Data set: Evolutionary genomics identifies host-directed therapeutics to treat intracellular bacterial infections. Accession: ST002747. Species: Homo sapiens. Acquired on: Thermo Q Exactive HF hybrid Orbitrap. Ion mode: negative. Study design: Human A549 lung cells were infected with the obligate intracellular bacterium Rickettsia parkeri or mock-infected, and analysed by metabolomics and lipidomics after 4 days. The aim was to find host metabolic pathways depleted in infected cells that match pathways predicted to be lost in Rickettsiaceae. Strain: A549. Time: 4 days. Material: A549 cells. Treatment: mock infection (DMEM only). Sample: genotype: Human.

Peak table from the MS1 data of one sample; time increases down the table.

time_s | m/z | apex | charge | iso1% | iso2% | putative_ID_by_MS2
339 | 112.9856 | 3.2e6 | - | - | - |
339 | 157.0367 | 1.5e6 | 1 | 5 | - | C4H6N4O3 [M-H]-
342 | 192.0336 | 6.4e6 | 1 | 6 | 4 | C6H10NO4S-
343 | 91.0037 | 1.1e7 | - | - | - |
345 | 91.0037 | 1.2e7 | - | - | - |
345 | 112.9856 | 3.0e6 | - | - | - | C2F3O2-
346 | 160.0615 | 1.4e6 | 1 | 8 | - | C6H10NO4-
347 | 91.0037 | 1.1e7 | - | - | - |
354 | 162.8391 | 2.0e6 | - | - | - |
355 | 91.0037 | 1.1e7 | - | - | - |
359 | 162.8391 | 3.5e6 | - | - | - |
361 | 91.0037 | 1.2e7 | - | - | - |
363 | 243.1714 | 6.0e6 | 1 | 13 | 1 | C12H23N2O3-
364 | 91.0037 | 1.2e7 | - | - | - |
366 | 91.0037 | 1.2e7 | 1 | 3 | - |
366 | 162.8391 | 4.5e6 | - | - | - |
368 | 160.8421 | 4.9e6 | - | - | - |
368 | 162.8391 | 4.5e6 | 1 | 2 | 31 |
372 | 91.0037 | 1.2e7 | - | - | - |
373 | 161.0455 | 1.9e6 | 1 | 7 | 1 | C6H9O5-
375 | 91.0037 | 1.1e7 | - | - | - |
376 | 91.0037 | 1.2e7 | - | - | - |
377 | 91.0037 | 1.2e7 | - | - | - |
377 | 303.0502 | 1.7e6 | - | - | - | C10H12ClN4O5-
378 | 267.0735 | 1.3e7 | 1 | 10 | 1 |
381 | 165.0192 | 5.0e6 | 1 | 9 | 1 | C8H5O4-
383 | 162.8391 | 3.0e6 | - | - | - |
384 | 522.2839 | 3.5e6 | 1 | 27 | - | C24H46NO9P [M-H]-
384 | 160.8421 | 3.3e6 | - | - | - |
385 | 91.0037 | 1.2e7 | - | - | - |
387 | 231.0444 | 1.3e7 | 1 | 8 | 4 | C8H11N2O4S-
387 | 524.2995 | 1.1e7 | 1 | 27 | 5 | LPS 18:0, C24H48NO9P [M-H]-
387 | 621.3050 | 8.0e6 | 1 | 33 | 14 | LPI 20:3, C29H51O12P [M-H]-
387 | 201.0881 | 6.8e6 | 1 | 7 | 1 | C8H13N2O4-
387 | 185.0567 | 3.2e6 | 1 | 6 | - | C7H9N2O4-
387 | 231.9317 | 2.1e6 | - | - | - |
387 | 237.0647 | 1.5e6 | 1 | 8 | 33 |
388 | 619.2893 | 2.3e6 | 1 | 31 | - | LPI 20:4, C29H49O12P [M-H]-
388 | 494.2527 | 1.6e6 | 1 | 24 | - |
389 | 597.3050 | 1.5e6 | 1 | 33 | - | LPI 18:1, C27H51O12P [M-H]-
389 | 150.0420 | 1.5e6 | 1 | 6 | - | guanine, C5H5N5O [M-H]-
390 | 160.8420 | 4.4e6 | 1 | 2 | 95 |
390 | 91.0037 | 1.1e7 | - | - | - |
391 | 229.1557 | 6.7e6 | 1 | 12 | 1 | C11H21N2O3-
392 | 599.3207 | 1.6e7 | 1 | 30 | 7 | LPI 18:0, C27H53O12P [M-H]-
393 | 597.3051 | 2.8e6 | 1 | 30 | - | LPI 18:1, C27H51O12P [M-H]-
394 | 263.1402 | 1.8e6 | 1 | 14 | 1 | C14H20N2O3 [M-H]-
395 | 571.2893 | 2.0e6 | 1 | 28 | 5 |
397 | 91.0037 | 1.3e7 | - | - | - |
397 | 255.8223 | 8.0e6 | - | - | - |
397 | 257.8193 | 7.2e6 | - | - | - |
397 | 259.8161 | 2.2e6 | - | - | - |
397 | 205.8396 | 2.1e6 | - | - | - |
397 | 207.8367 | 2.0e6 | - | - | - |
397 | 160.8421 | 2.6e7 | - | - | - |
397 | 162.8391 | 2.3e7 | 1 | 3 | 29 |
397 | 197.8080 | 1.7e7 | - | - | - |
397 | 195.8110 | 1.5e7 | - | - | - |
397 | 199.8050 | 7.6e6 | 1 | 2 | 20 |
397 | 92.9280 | 2.3e6 | - | - | - |
397 | 94.9251 | 1.5e6 | - | - | - |
398 | 96.9696 | 5.4e6 | - | - | - |
398 | 132.9462 | 2.3e6 | - | - | - |
398 | 158.8467 | 1.6e6 | - | - | - |
400 | 80.9749 | 3.6e6 | - | - | - |
401 | 91.0037 | 1.1e7 | - | - | - |
401 | 82.9719 | 2.5e6 | - | - | - |
401 | 89.0244 | 1.5e6 | - | - | - |
403 | 153.8685 | 4.9e6 | - | - | - |
403 | 155.8656 | 3.2e6 | - | - | - |
404 | 132.9234 | 1.4e6 | - | - | - |
404 | 82.9719 | 4.3e6 | - | - | - |
404 | 136.8916 | 3.0e6 | - | - | - |
404 | 115.9206 | 2.1e6 | - | - | - |
405 | 134.8946 | 1.0e7 | - | - | - |
405 | 80.9749 | 1.0e7 | - | - | - |
405 | 132.9234 | 1.7e6 | - | - | - |
405 | 89.0244 | 1.4e6 | - | - | - |
405 | 136.8916 | 3.3e6 | - | - | - |
407 | 170.8332 | 2.0e6 | 1 | 5 | 60 |
407 | 162.8391 | 6.6e6 | - | - | - |
407 | 115.9206 | 1.9e6 | - | - | - |
408 | 110.8990 | 2.7e6 | - | - | - |
408 | 82.9719 | 5.7e6 | - | - | - |
408 | 108.9019 | 1.4e7 | - | - | - |
408 | 112.9855 | 5.7e6 | - | - | - |
410 | 108.9019 | 4.7e7 | - | - | - |
410 | 112.8962 | 8.5e6 | - | - | - |
411 | 80.9749 | 1.4e7 | - | - | - |
411 | 112.9855 | 5.9e6 | - | - | - |
411 | 82.9719 | 6.1e6 | - | - | - |
412 | 91.0037 | 3.1e6 | - | - | - |
412 | 128.9595 | 2.1e6 | - | - | - |
412 | 120.9277 | 2.0e6 | - | - | - |
413 | 332.6969 | 1.6e6 | - | - | - |
413 | 334.6942 | 1.4e6 | - | - | - |
413 | 108.9019 | 9.4e7 | - | - | - |
413 | 110.8990 | 7.2e7 | - | - | - |
413 | 112.8963 | 1.5e7 | - | - | - |
413 | 184.8316 | 8.4e6 | - | - | - |
413 | 182.8344 | 7.0e6 | - | - | - |
413 | 118.9306 | 5.8e6 | 1 | 1 | - |
413 | 258.7642 | 3.1e6 | - | - | - |
413 | 186.8288 | 3.1e6 | - | - | - |
413 | 256.7671 | 2.1e6 | - | - | - |
413 | 260.7614 | 2.0e6 | - | - | - |
414 | 80.9749 | 1.3e7 | - | - | - |
414 | 118.9307 | 4.0e6 | - | - | - |
418 | 153.8685 | 9.1e6 | - | - | - |
418 | 155.8656 | 5.9e6 | - | - | - |
419 | 160.8420 | 4.5e7 | - | - | - |
419 | 162.8390 | 4.4e7 | 1 | 2 | 31 |
419 | 80.9749 | 2.3e7 | 1 | 1 | 42 |
419 | 158.8466 | 2.5e6 | - | - | - |
419 | 61.9882 | 2.4e6 | - | - | - |
419 | 157.8626 | 1.5e6 | - | - | - |
420 | 174.8394 | 3.7e6 | - | - | - |
420 | 172.8423 | 3.5e6 | - | - | - |
420 | 96.9696 | 2.4e6 | - | - | - |
420 | 197.8079 | 1.4e8 | - | - | - |
420 | 195.8110 | 1.1e8 | - | - | - |
420 | 199.8049 | 6.6e7 | - | - | - |
420 | 201.8020 | 1.4e7 | 1 | 2 | 8 |
420 | 193.8156 | 6.6e6 | - | - | - |
420 | 198.8083 | 2.9e6 | 1 | 15 | - |
420 | 196.8113 | 2.3e6 | - | - | - |
421 | 200.8053 | 1.4e6 | - | - | - |
422 | 128.9595 | 1.6e6 | - | - | - |
424 | 255.8223 | 1.6e7 | - | - | - |
424 | 257.8192 | 1.6e7 | - | - | - |
424 | 259.8161 | 5.6e6 | - | - | - |
425 | 209.8337 | 2.7e6 | - | - | - |
427 | 205.8397 | 8.9e6 | - | - | - |
427 | 207.8367 | 8.4e6 | - | - | - |
427 | 89.0244 | 2.5e6 | - | - | - |
429 | 91.0037 | 1.2e7 | - | - | - |
430 | 162.8391 | 2.6e7 | - | - | - |
431 | 91.0037 | 1.2e7 | - | - | - |
431 | 256.0594 | 2.5e6 | 1 | 9 | 32 |
435 | 91.0037 | 1.3e7 | - | - | - |
437 | 258.0750 | 1.8e7 | 1 | 8 | 29 |
437 | 222.0983 | 4.5e6 | 1 | 9 | - | C8H16NO6-
437 | 268.1038 | 2.9e6 | 1 | 9 | - | C9H18NO8-
438 | 162.8391 | 2.6e7 | - | - | - |
439 | 132.8678 | 4.4e6 | - | - | - |
439 | 134.8652 | 3.7e6 | - | - | - |
442 | 215.0328 | 8.8e6 | 1 | 7 | 33 |
442 | 256.0594 | 3.1e6 | 1 | 9 | 31 |
443 | 179.0561 | 1.7e6 | 1 | 8 | - |
443 | 91.0037 | 1.0e7 | - | - | - |
445 | 113.9888 | 4.8e6 | - | - | - |
446 | 102.9568 | 5.5e6 | - | - | - |
446 | 113.0071 | 4.2e6 | - | - | - |
448 | 104.9538 | 1.8e6 | - | - | - |
449 | 112.9855 | 3.8e8 | 1 | 2 | 1 |
449 | 248.9605 | 7.5e7 | 1 | 4 | 2 |
449 | 316.9478 | 5.8e7 | 1 | 5 | 2 |
449 | 180.9730 | 4.9e7 | 1 | 3 | 1 | C3HF3NaO4-
449 | 452.9230 | 2.1e7 | 1 | 8 | 3 |
449 | 520.9102 | 1.3e7 | 1 | 8 | 4 |
449 | 102.9568 | 6.2e6 | - | - | - |
449 | 724.8733 | 3.3e6 | - | - | - |
449 | 384.9354 | 3.4e7 | 1 | 7 | 2 |
449 | 588.8980 | 9.9e6 | 1 | 11 | - |
449 | 656.8857 | 5.9e6 | 1 | 12 | - |
449 | 792.8610 | 1.9e6 | - | - | - |
450 | 112.9636 | 6.9e6 | - | - | - |
451 | 112.9892 | 1.8e6 | - | - | - |
453 | 102.9568 | 4.3e6 | - | - | - |
453 | 112.9814 | 3.1e6 | - | - | - |
455 | 113.0081 | 5.3e6 | - | - | - |
456 | 113.0065 | 4.1e6 | - | - | - |
457 | 112.9638 | 5.6e6 | - | - | - |
458 | 113.0082 | 4.8e6 | - | - | - |
459 | 91.0038 | 5.5e6 | - | - | - |
459 | 113.9888 | 6.0e6 | - | - | - |
459 | 112.9818 | 2.5e6 | - | - | - |
460 | 113.0073 | 3.9e6 | - | - | - |
462 | 113.9888 | 6.1e6 | - | - | - |
464 | 113.9888 | 6.0e6 | - | - | - |
464 | 112.9639 | 5.1e6 | - | - | - |
467 | 113.9888 | 7.0e6 | - | - | - |
467 | 112.9810 | 2.4e6 | - | - | - |
467 | 112.9814 | 2.4e6 | - | - | - |
468 | 113.0084 | 4.2e6 | - | - | - |
469 | 113.0073 | 4.7e6 | 1 | 3 | - |
469 | 112.9628 | 4.7e6 | - | - | - |
470 | 113.9888 | 6.9e6 | - | - | - |
470 | 112.9638 | 5.7e6 | - | - | - |
470 | 114.9897 | 2.6e6 | - | - | - |
470 | 113.0074 | 5.4e6 | - | - | - |
470 | 112.9819 | 2.5e6 | - | - | - |
473 | 181.0717 | 4.9e6 | 1 | 8 | - |
474 | 113.0084 | 3.9e6 | - | - | - |
475 | 112.9625 | 3.1e6 | - | - | - |
476 | 113.9888 | 4.5e6 | - | - | - |
476 | 113.0073 | 3.6e6 | - | - | - |
478 | 91.0037 | 1.3e7 | - | - | - |
481 | 237.0916 | 1.6e6 | 1 | 7 | 5 | C8H18N2O4S [M-H]-
484 | 135.0299 | 2.0e7 | 1 | 5 | - |
